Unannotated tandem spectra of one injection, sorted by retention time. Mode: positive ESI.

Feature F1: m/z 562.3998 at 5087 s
132.105 13
205.161 14
207.205 10
209.030 9
213.190 8
219.196 12
264.218 8
279.306 20
291.303 14
296.212 8
303.079 15
309.273 7
317.175 10
328.342 20
337.028 15
339.330 14
340.334 9
359.017 9
427.259 7
430.088 8
439.180 7
449.450 15
461.433 7
489.271 15
501.278 16
502.598 12
506.380 15
508.514 10
518.481 17
519.926 14
527.537 11
534.693 7
544.522 100
545.499 97
552.630 11
553.728 18

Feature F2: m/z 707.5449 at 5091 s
184.049 100
185.090 17
561.707 6
575.785 4
581.533 5
689.733 6
690.398 8

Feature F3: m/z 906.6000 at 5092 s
282.981 6
311.222 4
438.208 4
442.524 12
465.398 17
522.703 5
546.785 9
565.170 11
594.358 3
604.628 6
605.597 32
606.758 13
607.619 33
622.517 13
624.667 7
633.798 15
635.383 3
646.567 46
650.560 10
674.992 10
748.073 12
749.074 8
762.676 5
770.922 22
788.627 4
789.608 4
812.752 6
819.603 8
821.610 100
824.343 6
873.108 6
888.721 8
889.902 21
906.592 31

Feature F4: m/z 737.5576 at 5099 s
184.172 17
185.073 6
189.141 11
210.184 8
263.206 100
301.272 30
305.052 8
339.367 7
449.408 12
457.421 13
471.303 8
473.443 8
475.459 27
492.515 12
493.440 10
498.204 6
519.248 8
536.787 8
539.272 7
541.611 6
591.634 24
596.461 9
601.598 13
610.338 10
613.529 16
614.692 13
625.493 6
632.862 8
639.556 13
640.434 11
663.510 49
664.553 25
681.972 7
682.632 6
704.328 6
719.581 23

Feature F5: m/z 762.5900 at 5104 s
184.018 100
185.005 22
185.976 9
385.354 4
577.627 21
621.596 4

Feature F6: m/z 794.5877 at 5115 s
184.050 82
184.941 4
264.330 8
459.343 7
495.550 17
521.544 22
523.511 52
535.610 9
537.576 4
549.610 31
551.581 5
613.514 4
614.732 14
632.703 4
653.590 100
734.696 4
735.669 49
736.612 4
776.486 8
777.705 5

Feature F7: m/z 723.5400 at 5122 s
249.221 11
262.886 5
265.232 4
299.055 6
364.334 17
365.360 21
385.865 5
403.167 3
467.168 4
559.441 4
577.560 13
582.553 4
597.396 8
599.589 100
600.509 5
603.717 6
606.650 4
617.705 3
625.514 7
649.436 3
663.473 4
664.447 20
673.433 4
680.910 4
682.348 3
688.556 3
695.563 3
705.664 8
706.562 40

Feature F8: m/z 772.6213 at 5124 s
184.008 100
185.155 4
194.970 5
433.287 3
434.285 8
459.300 8
460.347 4
504.576 5
578.555 5
600.584 4
631.605 28
649.580 4
729.605 22
730.543 3
754.586 7
755.662 12

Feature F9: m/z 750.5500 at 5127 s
184.140 5
359.302 6
361.316 13
364.251 100
365.197 10
387.281 41
390.332 52
392.256 24
609.602 18
626.671 8
707.566 4
732.638 30

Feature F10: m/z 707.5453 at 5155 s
184.013 100
185.107 30
186.048 4
555.192 3
566.607 5
572.218 4
580.347 7
581.456 6
583.577 13
592.583 5
595.469 3
689.585 8

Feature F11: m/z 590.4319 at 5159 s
250.259 3
255.153 5
334.414 3
335.323 4
516.339 6
529.591 7
530.392 12
544.614 3
560.268 4
572.146 5
573.457 100
581.907 4

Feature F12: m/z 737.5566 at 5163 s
184.077 6
185.000 6
186.040 4
187.214 6
234.949 7
263.264 100
287.192 5
289.193 5
309.224 5
379.340 7
399.224 7
415.491 6
419.196 9
439.524 7
455.356 17
457.414 7
473.299 8
475.440 21
480.402 5
508.567 6
519.388 15
520.347 8
527.636 8
562.323 4
591.630 10
601.039 8
608.604 6
610.458 13
613.661 13
663.595 22
669.748 6
677.655 11
679.481 8
701.750 6
719.584 14
720.439 25

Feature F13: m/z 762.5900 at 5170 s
184.011 100
184.974 24
185.961 14
378.406 4
577.623 23

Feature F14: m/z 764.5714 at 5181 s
184.046 15
186.059 3
378.269 20
386.385 4
387.250 8
479.540 7
493.455 6
507.483 4
521.545 7
550.016 10
577.603 3
579.695 9
608.842 4
619.703 4
623.556 100
627.390 6
640.835 3
704.575 3
705.461 8
729.500 4
746.705 20

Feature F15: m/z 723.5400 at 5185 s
185.036 3
249.275 6
266.229 4
359.376 5
364.241 19
365.349 6
577.719 4
596.458 6
599.553 100
607.468 3
608.524 6
620.291 3
625.623 8
664.583 11
705.767 14
706.647 21

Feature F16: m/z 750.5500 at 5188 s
359.278 5
361.270 17
364.252 100
365.257 7
387.358 43
390.254 68
392.265 21
609.510 13
626.608 6
707.638 5
732.613 35

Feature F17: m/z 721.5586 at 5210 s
184.027 100
185.058 15
469.218 5
579.542 3
580.546 9
595.515 43
596.462 5
597.623 12
606.455 26
623.016 3
661.551 17
703.437 10
704.526 26

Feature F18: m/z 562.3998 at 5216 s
175.043 16
197.180 26
220.182 22
227.024 30
228.225 22
238.260 11
247.297 12
255.227 16
293.319 15
305.220 23
326.279 21
339.198 11
341.387 8
349.324 26
354.851 23
378.307 14
398.353 24
404.379 13
405.077 18
414.274 13
415.265 24
431.287 10
438.322 18
442.420 34
491.361 16
510.615 8
514.741 25
527.261 14
529.279 19
532.420 40
534.868 12
542.688 25
544.552 100
545.484 100
546.366 12
553.935 21

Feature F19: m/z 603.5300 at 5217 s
135.068 5
149.087 6
151.156 3
163.081 5
165.116 5
191.205 4
247.246 20
263.232 11
265.201 100
266.313 8
267.272 7
291.268 3
313.279 3
319.277 12
321.346 19
339.294 7
341.237 31
511.614 3
529.519 24
547.581 4
585.620 5

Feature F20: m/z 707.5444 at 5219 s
184.003 100
185.017 20
186.177 5
561.464 8
581.404 3
583.453 4
592.576 17
606.446 3
651.535 3
672.502 3
689.613 4
698.907 3

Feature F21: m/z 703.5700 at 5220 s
184.010 100
340.318 4
364.257 21
365.245 14
605.529 5
685.581 12

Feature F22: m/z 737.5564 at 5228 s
184.013 35
191.208 9
215.259 8
245.209 8
263.284 100
265.238 13
301.119 15
319.323 7
331.338 14
376.125 6
378.147 16
399.292 7
455.181 17
465.434 8
475.385 20
482.333 6
509.515 6
517.276 7
573.394 11
583.585 6
589.644 7
591.822 38
592.436 5
597.441 18
600.903 12
601.558 28
607.418 5
613.570 49
625.513 7
663.597 16
664.522 5
679.445 12
681.644 8
702.527 12
719.324 37
720.125 45

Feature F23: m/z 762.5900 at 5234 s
183.999 100
184.964 26
185.977 12
378.346 4
577.532 27
621.559 3
719.715 5
744.682 4

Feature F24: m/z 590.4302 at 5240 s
128.970 3
307.288 6
352.363 4
478.368 4
491.199 4
530.513 4
544.384 3
555.667 3
572.611 16
573.448 100
582.271 5

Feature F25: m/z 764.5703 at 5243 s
184.102 16
184.795 4
186.080 3
274.316 4
311.370 3
369.376 3
378.280 13
387.322 5
392.349 4
491.404 3
493.382 7
498.201 3
518.512 5
521.693 5
536.552 3
579.672 8
608.381 5
623.584 100
677.537 7
704.820 9
705.597 9
715.379 5
721.580 9
728.704 4
746.750 8
747.634 10
764.579 12

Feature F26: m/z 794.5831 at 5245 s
183.964 100
184.784 5
198.939 3
235.906 3
264.273 6
311.130 4
437.224 7
457.258 16
458.099 4
459.328 9
494.752 7
495.520 16
507.393 7
509.748 7
521.506 31
523.495 38
535.542 13
537.247 6
549.562 52
551.642 8
577.607 8
600.493 3
602.771 4
609.640 4
611.358 6
614.581 5
625.767 3
649.754 4
653.529 99
734.543 5
735.523 83
736.719 7
767.546 6
775.979 3
777.259 18
778.012 9

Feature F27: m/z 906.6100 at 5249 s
286.953 12
301.158 7
313.361 7
355.102 7
448.251 12
553.260 10
577.667 35
579.524 29
591.506 17
604.870 9
605.752 64
606.534 41
607.791 100
624.697 9
626.489 8
633.750 55
635.730 34
646.711 14
649.621 20
651.359 9
661.797 8
681.469 8
716.136 10
747.681 14
769.627 9
770.699 25
775.739 9
784.770 10
789.778 9
819.198 13
821.820 65
825.008 9
829.684 19
838.825 9
888.990 18
889.853 54

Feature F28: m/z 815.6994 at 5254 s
184.034 100
208.056 4
477.219 7
538.014 4
559.551 8
560.360 4
629.630 3
630.615 18
701.713 3
755.665 4
756.659 15
757.589 32
797.871 22
798.757 5
799.662 7

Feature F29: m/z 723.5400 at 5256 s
353.409 3
364.295 10
365.261 10
577.685 8
597.474 4
599.613 100
608.522 6
625.630 9
663.587 6
691.003 4
705.738 13
706.586 7

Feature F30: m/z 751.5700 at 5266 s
173.075 9
277.288 7
291.223 5
292.259 4
331.401 6
339.349 4
359.250 5
360.263 9
361.416 19
362.333 11
364.348 100
365.292 72
381.288 5
387.365 27
388.428 43
390.315 64
391.363 67
392.383 24
393.274 18
405.352 4
444.540 4
445.357 5
467.192 5
480.223 6
554.510 5
610.642 30
613.824 4
627.590 24
653.676 12
664.509 6
692.846 5
708.595 15
709.537 5
714.572 9
733.640 60
734.560 4

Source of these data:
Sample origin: Homo sapiens
Acquired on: LTQ Orbitrap Velos
Preparation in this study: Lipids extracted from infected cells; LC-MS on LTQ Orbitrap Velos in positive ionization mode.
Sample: treatment: icSARS-CoV infection; strain: 2B4; dose: MOI 5; material: cells; method: lipidomics, positive ionization, LTQ Orbitrap Velos; time: 60 h post-infection
Title: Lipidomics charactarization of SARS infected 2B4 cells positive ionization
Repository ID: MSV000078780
